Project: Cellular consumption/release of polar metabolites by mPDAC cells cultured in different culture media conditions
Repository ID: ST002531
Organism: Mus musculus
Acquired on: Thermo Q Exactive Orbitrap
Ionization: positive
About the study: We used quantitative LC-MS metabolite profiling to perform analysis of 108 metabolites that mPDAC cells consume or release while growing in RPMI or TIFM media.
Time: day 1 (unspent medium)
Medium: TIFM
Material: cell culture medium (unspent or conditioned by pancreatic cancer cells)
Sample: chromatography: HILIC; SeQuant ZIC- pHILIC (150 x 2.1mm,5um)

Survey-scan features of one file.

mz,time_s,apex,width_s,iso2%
333.178,310,1.1e6,14,-
220.119,311,2.1e7,18,1
114.061,311,1.2e6,16,-
114.070,312,2.3e6,6,-
207.114,326,2.9e6,17,-
166.087,327,1.7e8,17,-
120.081,327,1.5e7,16,-
175.117,328,2.0e6,17,-
194.085,328,1.2e6,18,-
213.099,330,1.3e6,19,-
104.071,334,7.3e6,24,-
182.103,334,1.2e6,18,-
104.071,341,6.8e6,11,-
302.126,345,3.3e6,14,-
150.086,345,2.3e6,16,-
144.066,345,1.9e6,16,-
345.088,346,4.3e6,26,-
250.105,350,1.6e6,18,-
137.030,350,1.3e6,11,-
164.045,350,1.2e6,19,-
228.098,352,4.8e6,17,-
200.055,352,4.0e6,19,-
137.041,352,4.0e6,10,-
137.061,352,1.3e6,8,-
137.039,352,1.2e6,13,-
159.028,353,2.6e7,19,-
295.067,353,7.3e6,12,-
364.137,353,3.1e6,13,-
175.002,353,1.7e6,21,-
278.102,353,1.3e6,13,-
137.046,354,5.5e8,18,-
142.063,354,3.0e7,12,-
273.085,354,1.3e7,12,-
240.110,354,8.5e6,20,-
138.043,354,7.1e6,18,-
154.073,354,7.0e6,15,-
112.051,354,1.7e6,17,-
178.073,355,3.9e6,18,-
130.159,357,4.5e6,25,-
137.051,357,2.2e6,14,-
137.031,360,1.1e6,12,-
268.141,363,4.7e7,14,1
132.096,363,1.7e6,14,-
273.158,364,2.3e6,12,-
86.097,366,1.2e7,4,-
132.097,367,3.0e6,12,-
132.089,367,1.3e6,9,-
219.126,368,2.5e6,14,-
209.093,368,2.2e6,17,-
134.118,368,1.6e6,28,-
132.102,370,4.4e8,14,-
86.097,370,1.5e7,13,-
173.129,370,6.7e6,13,-
138.122,370,2.5e6,14,-
194.085,370,1.7e6,17,-
133.100,370,1.2e6,14,-
343.191,370,1.1e6,14,-
212.096,371,3.1e7,17,4
370.234,371,1.8e6,13,-
132.118,372,1.1e6,11,-
85.029,381,1.4e6,6,-
204.152,384,1.3e6,8,-
205.122,385,1.6e6,15,-
204.124,386,6.0e8,15,1
85.029,386,1.9e6,10,-
138.050,387,1.1e6,7,-
167.093,389,9.4e6,14,-
204.114,389,4.2e6,14,-
204.116,389,3.7e6,14,-
116.064,389,1.1e6,14,-
162.077,390,1.6e6,15,-
185.165,392,1.4e6,24,-
132.108,393,2.2e6,14,-
86.097,395,8.5e6,6,-
168.097,395,4.1e6,14,-
138.123,395,3.6e6,14,-
132.107,395,1.3e6,13,-
424.002,395,9.9e5,7,-
141.040,395,9.9e5,25,-
118.081,396,7.3e6,7,-
118.098,396,3.1e6,13,-
132.097,396,2.1e6,15,-
343.191,396,9.9e5,7,-
132.109,396,9.4e5,14,-
132.098,397,1.8e6,7,-
159.518,397,1.1e6,14,-
118.052,397,1.1e6,10,-
118.083,398,8.3e6,15,-
118.100,398,3.3e6,12,-
118.093,398,2.5e6,13,-
118.069,398,1.5e6,12,-
404.172,398,1.2e6,13,-
159.514,399,1.2e6,6,-
118.087,401,1.6e9,14,-
119.090,401,8.7e7,14,1
235.166,401,1.1e7,11,-
400.184,401,4.2e6,13,-
273.077,402,9.8e6,18,-
176.140,402,1.7e6,12,-
269.089,403,3.2e7,17,-
